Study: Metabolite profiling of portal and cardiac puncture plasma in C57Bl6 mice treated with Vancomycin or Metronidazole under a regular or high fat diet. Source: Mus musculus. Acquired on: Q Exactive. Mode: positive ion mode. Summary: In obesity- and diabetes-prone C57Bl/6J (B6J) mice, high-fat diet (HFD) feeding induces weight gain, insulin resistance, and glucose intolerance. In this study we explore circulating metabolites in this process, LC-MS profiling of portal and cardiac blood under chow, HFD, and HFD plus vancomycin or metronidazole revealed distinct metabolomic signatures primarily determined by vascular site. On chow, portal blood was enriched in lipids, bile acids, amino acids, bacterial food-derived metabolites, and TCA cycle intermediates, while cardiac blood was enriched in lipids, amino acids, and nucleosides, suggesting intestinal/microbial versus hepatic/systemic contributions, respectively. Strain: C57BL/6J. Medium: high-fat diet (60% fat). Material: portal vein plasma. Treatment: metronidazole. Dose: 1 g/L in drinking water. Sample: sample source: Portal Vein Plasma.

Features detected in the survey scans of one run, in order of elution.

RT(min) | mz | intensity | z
1.08 | 254.992 | 2.7e5 | -
1.08 | 171.148 | 5.7e5 | -
1.08 | 135.101 | 3.1e5 | -
1.08 | 251.040 | 2.6e5 | 1
1.08 | 144.981 | 3.3e5 | -
1.08 | 146.980 | 2.3e5 | -
1.11 | 212.148 | 2.0e5 | -
1.12 | 369.349 | 9.9e5 | 1
1.12 | 250.986 | 1.2e6 | -
1.13 | 130.060 | 4.7e5 | -
1.14 | 151.096 | 1.9e6 | -
1.14 | 74.096 | 8.8e5 | -
1.19 | 144.981 | 2.5e5 | -
1.19 | 473.955 | 1.9e5 | -
1.20 | 241.002 | 7.2e5 | -
1.23 | 196.125 | 2.2e5 | -
1.24 | 74.096 | 8.5e5 | -
1.24 | 130.060 | 5.5e5 | -
1.27 | 195.122 | 2.6e6 | -
1.27 | 256.174 | 3.9e5 | -
1.30 | 296.043 | 4.5e5 | 1
1.30 | 173.077 | 2.2e5 | -
1.31 | 130.060 | 5.9e5 | -
1.31 | 85.039 | 2.7e5 | -
1.33 | 135.101 | 2.8e5 | -
1.34 | 217.103 | 2.7e5 | 1
1.35 | 116.984 | 5.8e5 | -
1.39 | 314.883 | 2.5e5 | -
1.39 | 140.106 | 2.4e5 | 1
1.39 | 409.838 | 2.7e5 | -
1.40 | 308.890 | 3.1e5 | -
1.41 | 312.885 | 8.5e5 | -
1.41 | 310.887 | 8.5e5 | -
1.41 | 114.986 | 8.2e5 | -
1.41 | 506.791 | 4.5e5 | -
1.41 | 508.788 | 4.4e5 | -
1.41 | 504.792 | 2.3e5 | -
1.41 | 283.173 | 1.8e5 | -
1.41 | 116.984 | 8.0e5 | -
1.41 | 130.060 | 3.2e5 | -
1.41 | 510.786 | 2.1e5 | -
1.44 | 300.199 | 3.6e5 | -
1.47 | 74.096 | 5.6e5 | -
1.50 | 768.570 | 3.8e5 | 1
1.50 | 311.219 | 3.4e5 | -
1.51 | 716.620 | 5.4e5 | 1
1.52 | 319.224 | 7.5e5 | -
1.52 | 736.581 | 4.1e5 | -
1.52 | 76.733 | 3.8e5 | -
1.52 | 696.588 | 3.1e5 | 1
1.52 | 296.228 | 2.4e5 | 1
1.52 | 76.732 | 2.1e5 | -
1.52 | 784.564 | 2.0e5 | 1
1.52 | 664.570 | 1.9e5 | -
1.52 | 303.229 | 1.8e5 | 1
1.52 | 687.565 | 2.9e5 | -
1.53 | 147.116 | 2.9e5 | -
1.53 | 776.222 | 5.1e5 | 1
1.53 | 515.410 | 4.3e5 | -
1.53 | 161.132 | 4.2e5 | -
1.53 | 277.214 | 4.2e5 | -
1.53 | 293.209 | 3.9e5 | 1
1.53 | 135.116 | 3.1e5 | 1
1.53 | 243.209 | 3.1e5 | -
1.53 | 279.193 | 3.1e5 | 1
1.53 | 688.596 | 2.7e5 | 1
1.53 | 774.243 | 2.2e5 | -
1.53 | 295.225 | 1.2e6 | -
1.53 | 219.173 | 1.1e6 | 1
1.53 | 532.437 | 1.1e6 | 1
1.53 | 367.333 | 1.0e6 | 1
1.53 | 666.613 | 9.3e5 | 1
1.53 | 383.328 | 7.8e5 | 1
1.53 | 658.536 | 5.5e5 | 1
1.53 | 663.566 | 4.4e5 | -
1.53 | 610.179 | 4.0e5 | 1
1.53 | 665.455 | 3.9e5 | 1
1.53 | 76.733 | 3.7e5 | -
1.53 | 698.602 | 3.7e5 | 1
1.53 | 175.147 | 3.3e5 | -
1.53 | 700.227 | 2.9e5 | 1
1.53 | 684.197 | 2.7e5 | 1
1.53 | 754.590 | 2.6e5 | 1
1.53 | 638.567 | 2.5e5 | -
1.53 | 662.567 | 2.5e5 | -
1.53 | 538.160 | 2.4e5 | 1
1.53 | 708.505 | 2.3e5 | 1
1.53 | 149.132 | 2.3e5 | -
1.53 | 698.492 | 2.3e5 | -
1.53 | 682.534 | 2.1e5 | 1
1.53 | 737.585 | 2.0e5 | -
1.53 | 301.214 | 2.0e5 | 1
1.53 | 76.845 | 1.8e5 | -
1.54 | 681.478 | 7.3e5 | 1
1.54 | 660.551 | 3.2e5 | 1
1.55 | 536.163 | 7.7e5 | 1
1.55 | 626.210 | 3.3e5 | 1
1.55 | 121.100 | 2.4e5 | -
1.55 | 638.332 | 2.2e6 | 1
1.55 | 621.305 | 1.6e6 | 1
1.55 | 680.474 | 1.6e6 | -
1.55 | 702.206 | 6.7e5 | 1
1.55 | 634.536 | 5.0e5 | 1
1.55 | 552.194 | 2.6e5 | -
1.55 | 610.536 | 2.3e5 | 1
1.55 | 670.557 | 2.1e5 | -
1.55 | 339.287 | 1.9e5 | 1
1.56 | 636.551 | 6.1e5 | 1
1.56 | 666.363 | 2.4e5 | 1
1.56 | 628.189 | 9.5e5 | 1
1.57 | 682.357 | 3.7e5 | 1
1.57 | 135.101 | 2.2e5 | -
1.57 | 447.345 | 4.1e5 | -
1.57 | 423.344 | 2.6e5 | 1
1.58 | 371.098 | 1.2e6 | 1
1.58 | 419.313 | 4.7e5 | 1
1.58 | 554.172 | 8.1e5 | 1
1.59 | 223.062 | 5.6e5 | -
1.59 | 445.117 | 2.8e5 | 1
1.59 | 660.463 | 2.0e5 | 1
1.59 | 637.300 | 2.4e6 | 1
1.59 | 391.281 | 9.7e5 | 1
1.59 | 363.250 | 5.2e5 | 1
1.59 | 475.376 | 4.3e5 | 1
1.59 | 572.412 | 3.9e5 | -
1.59 | 371.313 | 3.8e5 | -
1.59 | 297.080 | 3.2e5 | 1
1.59 | 393.203 | 2.7e5 | -
1.59 | 745.512 | 2.6e5 | -
1.59 | 480.155 | 2.3e5 | 1
1.59 | 72.701 | 2.1e5 | -
1.59 | 488.392 | 2.1e5 | -
1.59 | 502.407 | 2.0e5 | 1
1.60 | 576.328 | 7.3e5 | 1
1.60 | 202.016 | 4.4e5 | -
1.60 | 463.128 | 3.7e5 | 1
1.60 | 758.498 | 3.4e5 | 1
1.60 | 248.021 | 2.4e5 | -
1.60 | 473.315 | 2.2e5 | 1
1.60 | 405.370 | 2.0e5 | 1
1.60 | 172.114 | 1.2e6 | -
1.60 | 420.329 | 6.6e5 | -
1.60 | 632.432 | 3.0e5 | 1
1.60 | 443.334 | 2.8e5 | -
1.60 | 461.396 | 2.7e5 | 1
1.60 | 353.118 | 2.3e5 | -
1.60 | 461.363 | 2.2e5 | -
1.61 | 403.230 | 5.0e5 | 1
1.61 | 746.498 | 4.3e5 | 1
1.61 | 377.226 | 3.7e5 | -
1.61 | 474.376 | 3.7e5 | -
1.61 | 546.399 | 2.4e5 | 1
1.61 | 447.381 | 1.9e5 | -
1.62 | 460.360 | 7.0e5 | -
1.62 | 446.345 | 6.7e5 | -
1.62 | 732.483 | 4.6e5 | 1
1.62 | 558.396 | 2.0e6 | 1
1.62 | 518.402 | 4.5e5 | 1
1.62 | 429.319 | 3.8e5 | -
1.62 | 437.285 | 2.7e5 | -
1.62 | 345.254 | 2.0e5 | -
1.62 | 222.096 | 2.0e5 | -
1.62 | 544.382 | 1.6e6 | 1
1.62 | 590.386 | 8.9e5 | -
1.62 | 418.314 | 7.8e5 | -
1.62 | 397.292 | 7.1e5 | 1
1.62 | 279.230 | 5.1e5 | -
1.62 | 535.321 | 4.8e5 | 1
1.62 | 618.416 | 4.0e5 | -
1.62 | 281.245 | 3.8e5 | 1
1.62 | 744.483 | 3.7e5 | 1
1.62 | 501.376 | 3.3e5 | -
1.62 | 431.349 | 3.3e5 | 1
1.62 | 668.250 | 2.9e5 | -
1.63 | 516.350 | 2.5e6 | 1
1.63 | 790.524 | 1.2e6 | 1
1.63 | 227.199 | 1.0e6 | -
1.63 | 704.451 | 9.1e5 | 1
1.63 | 518.367 | 8.2e5 | 1
1.63 | 149.023 | 7.2e5 | -
1.63 | 299.256 | 6.1e5 | -
1.63 | 150.054 | 5.5e5 | -
1.63 | 401.287 | 5.4e5 | -
1.63 | 576.371 | 5.3e5 | 1
1.63 | 204.086 | 4.6e5 | -
1.63 | 730.468 | 4.4e5 | 1
1.63 | 444.328 | 3.2e5 | -
1.63 | 458.344 | 3.2e5 | 1
1.63 | 220.135 | 3.1e5 | -
1.63 | 723.423 | 3.0e5 | 1
1.63 | 489.208 | 1.9e5 | -
1.63 | 430.313 | 2.3e6 | 1
1.63 | 404.298 | 2.0e6 | 1
1.63 | 182.080 | 1.4e6 | -
1.63 | 506.236 | 1.1e6 | 1
1.63 | 413.287 | 9.9e5 | 1
1.63 | 279.157 | 9.2e5 | 1
1.63 | 556.271 | 6.4e5 | 1
1.63 | 512.283 | 4.4e5 | 1
1.63 | 604.402 | 4.2e5 | 1
1.63 | 337.141 | 3.9e5 | -
1.63 | 205.085 | 3.4e5 | -
1.63 | 313.141 | 3.1e5 | -
1.63 | 172.169 | 2.6e5 | -
1.63 | 442.256 | 2.1e5 | -
1.63 | 695.391 | 2.1e5 | -
1.63 | 385.329 | 2.1e5 | -
1.63 | 395.276 | 1.8e5 | -
1.64 | 445.365 | 4.6e5 | -
1.64 | 360.178 | 3.0e5 | -
1.64 | 225.184 | 2.8e5 | -
1.64 | 505.354 | 2.7e5 | -
1.64 | 251.045 | 2.3e5 | -
1.64 | 473.344 | 2.2e5 | -
1.64 | 533.384 | 1.9e5 | -
1.64 | 163.074 | 1.5e6 | 1
1.64 | 414.225 | 1.0e6 | 1
1.64 | 199.168 | 9.8e5 | 1
1.64 | 387.271 | 7.0e5 | -
1.64 | 373.256 | 6.0e5 | -
1.64 | 781.463 | 3.8e5 | 1
1.64 | 488.355 | 2.1e5 | -
1.65 | 690.436 | 2.5e6 | 1
1.65 | 531.404 | 1.4e6 | -
1.65 | 416.297 | 1.1e6 | 1
1.65 | 402.282 | 8.9e5 | 1
1.65 | 702.436 | 6.9e5 | 1
1.65 | 343.152 | 6.3e5 | 1
1.65 | 490.371 | 5.9e5 | 1
1.65 | 321.164 | 4.6e5 | -
1.65 | 116.052 | 3.3e5 | -
1.65 | 604.437 | 3.1e5 | -
1.65 | 474.338 | 3.0e5 | -
1.65 | 591.389 | 2.4e5 | -
1.65 | 387.308 | 2.4e5 | -
1.65 | 504.278 | 2.2e5 | -
1.65 | 269.098 | 2.1e5 | -
1.65 | 704.487 | 2.0e5 | -
1.65 | 762.493 | 2.0e6 | 1
1.65 | 716.452 | 1.4e6 | 1
1.65 | 676.420 | 1.3e6 | 1
1.65 | 688.421 | 1.0e6 | 1
1.65 | 390.282 | 7.2e5 | -
1.65 | 443.309 | 5.9e5 | 1
1.65 | 562.356 | 5.1e5 | 1
1.65 | 330.261 | 4.3e5 | -
1.65 | 164.033 | 3.8e5 | -
1.65 | 616.400 | 2.6e5 | 1
1.65 | 197.153 | 2.6e5 | -
1.65 | 774.493 | 2.4e5 | -
1.65 | 455.334 | 2.4e5 | -
1.65 | 501.339 | 2.0e5 | -
1.66 | 748.477 | 2.9e6 | 1
1.66 | 504.351 | 9.3e5 | -
1.66 | 376.267 | 5.9e5 | -
1.66 | 388.265 | 4.4e5 | -
1.66 | 442.168 | 3.1e5 | -
1.66 | 297.240 | 2.9e5 | -
1.66 | 676.456 | 2.4e5 | -
1.66 | 171.137 | 2.4e5 | -
1.66 | 316.246 | 2.4e5 | -
1.66 | 269.246 | 2.3e5 | -
1.66 | 446.307 | 2.1e6 | 1
1.66 | 662.406 | 1.7e6 | 1
1.66 | 590.422 | 7.7e5 | 1
1.66 | 359.240 | 6.5e5 | -
1.66 | 264.052 | 5.8e5 | -
1.66 | 223.168 | 5.6e5 | -
1.66 | 674.405 | 5.0e5 | 1
1.66 | 532.409 | 4.6e5 | -
1.66 | 184.096 | 4.6e5 | -
1.66 | 249.110 | 4.1e5 | -
1.66 | 602.386 | 1.9e5 | -
1.66 | 534.325 | 1.9e5 | -
1.67 | 303.229 | 1.5e6 | -
1.67 | 429.282 | 4.5e5 | -
1.67 | 578.255 | 3.1e5 | -
1.67 | 588.370 | 2.4e5 | -
1.67 | 250.036 | 2.3e5 | -
1.67 | 490.335 | 2.7e6 | 1
1.67 | 473.308 | 1.9e6 | -
1.67 | 734.462 | 1.2e6 | 1
1.67 | 648.390 | 9.0e5 | 1
1.67 | 559.380 | 8.8e5 | -
1.67 | 634.375 | 7.6e5 | 1
1.67 | 263.126 | 6.2e5 | 1
1.67 | 660.390 | 4.8e5 | 1
1.67 | 455.297 | 4.6e5 | -
1.67 | 221.152 | 4.5e5 | -
1.67 | 460.267 | 4.0e5 | -
1.67 | 541.370 | 3.7e5 | -
1.67 | 487.324 | 3.5e5 | -
1.67 | 662.441 | 2.8e5 | -
1.67 | 753.432 | 2.5e5 | -
1.67 | 327.229 | 2.4e5 | -
1.67 | 149.095 | 2.3e5 | -
1.67 | 614.239 | 2.2e5 | -
1.67 | 149.059 | 1.8e5 | -
1.67 | 476.319 | 2.6e6 | 1
1.67 | 666.613 | 6.7e5 | 1
1.67 | 446.251 | 3.6e5 | -
1.67 | 385.344 | 3.5e5 | -
1.68 | 223.987 | 6.1e5 | -
1.68 | 161.132 | 4.2e5 | -
1.68 | 304.233 | 3.1e5 | -
1.68 | 662.477 | 3.0e5 | -
1.68 | 646.375 | 2.7e5 | -
1.68 | 567.346 | 2.4e5 | -
1.68 | 301.214 | 2.4e5 | -
1.68 | 285.092 | 2.1e5 | -
1.68 | 415.278 | 1.9e5 | -
1.68 | 438.194 | 1.8e5 | -
1.68 | 459.292 | 2.0e6 | -
1.68 | 720.446 | 9.4e5 | 1
1.68 | 165.090 | 3.7e5 | -
1.68 | 243.209 | 3.0e5 | -
1.68 | 648.462 | 2.6e5 | 1
1.68 | 648.426 | 1.9e5 | -
1.68 | 502.262 | 1.8e5 | -
1.69 | 467.259 | 1.1e6 | 1
1.69 | 354.261 | 4.1e5 | -
1.69 | 441.282 | 3.9e5 | -
1.69 | 632.359 | 2.5e5 | -
1.69 | 545.366 | 8.7e5 | -
1.69 | 620.359 | 4.8e5 | -
1.69 | 639.402 | 4.0e5 | -
1.69 | 527.355 | 3.9e5 | -
1.70 | 391.282 | 1.5e6 | 1
1.70 | 502.241 | 6.1e5 | 1
1.70 | 86.096 | 3.2e5 | -
1.70 | 419.281 | 2.2e5 | -
1.70 | 569.305 | 1.9e5 | -
1.70 | 706.431 | 5.2e5 | 1
1.70 | 606.345 | 4.1e5 | -
1.70 | 345.261 | 3.2e5 | -
1.70 | 592.329 | 2.3e5 | -
1.71 | 373.271 | 9.8e5 | 1
1.71 | 599.411 | 2.5e5 | -
1.71 | 617.421 | 2.5e5 | -
1.71 | 621.435 | 2.4e5 | -
1.71 | 325.250 | 2.3e5 | -
1.71 | 453.243 | 2.0e5 | -
1.71 | 299.147 | 1.9e5 | -
1.71 | 574.354 | 1.9e5 | -
1.71 | 634.447 | 3.0e6 | 1
1.71 | 353.245 | 2.6e6 | 1
1.71 | 499.323 | 2.1e6 | 1
1.71 | 334.220 | 1.4e6 | 1
1.71 | 317.194 | 1.4e6 | 1
1.71 | 120.088 | 7.3e5 | -
1.71 | 539.316 | 6.6e5 | 1
1.71 | 439.227 | 5.9e5 | -
1.71 | 678.399 | 4.6e5 | 1
1.71 | 398.201 | 4.2e5 | -
1.71 | 415.238 | 3.7e5 | -
1.71 | 449.327 | 3.0e5 | -
1.71 | 430.277 | 2.3e5 | -
1.71 | 180.101 | 2.1e5 | -
1.71 | 620.395 | 1.9e5 | -
1.72 | 413.250 | 1.5e6 | 1
1.72 | 320.204 | 6.1e5 | -
1.72 | 453.164 | 4.0e5 | -
1.72 | 83.060 | 2.5e5 | -
1.72 | 279.121 | 1.9e5 | -
1.72 | 399.235 | 2.2e6 | 1
1.72 | 646.535 | 8.5e5 | 1
1.72 | 672.269 | 5.7e5 | -
1.72 | 547.364 | 5.3e5 | -
1.72 | 692.415 | 4.5e5 | 1
1.72 | 476.215 | 3.1e5 | -
1.72 | 119.081 | 2.8e5 | -
1.72 | 541.274 | 2.4e5 | -
1.72 | 129.054 | 2.1e5 | -
1.72 | 449.146 | 1.9e5 | -
1.72 | 431.297 | 1.4e6 | -
1.72 | 448.324 | 8.7e5 | -
1.72 | 277.126 | 7.8e5 | -
1.72 | 415.186 | 6.0e5 | -
1.72 | 418.218 | 5.8e5 | -
1.72 | 345.225 | 5.6e5 | -
1.72 | 441.245 | 5.5e5 | -
1.72 | 611.371 | 5.5e5 | -
1.72 | 362.251 | 5.3e5 | -
1.72 | 413.214 | 4.6e5 | -
1.72 | 374.251 | 4.0e5 | -
1.72 | 560.379 | 3.4e5 | -
1.72 | 574.391 | 3.3e5 | -
1.72 | 219.194 | 3.3e5 | -
1.72 | 388.157 | 3.3e5 | -
1.72 | 288.215 | 2.7e5 | -
1.72 | 418.173 | 2.6e5 | -
1.72 | 444.292 | 2.5e5 | -
1.72 | 439.265 | 2.3e5 | -
1.72 | 578.350 | 2.1e5 | -
1.72 | 402.245 | 2.1e5 | -
1.72 | 236.220 | 1.9e5 | -
1.72 | 493.275 | 1.9e5 | -
1.73 | 458.271 | 2.9e6 | 1
1.73 | 571.380 | 9.3e5 | 1
1.73 | 620.431 | 7.6e5 | -
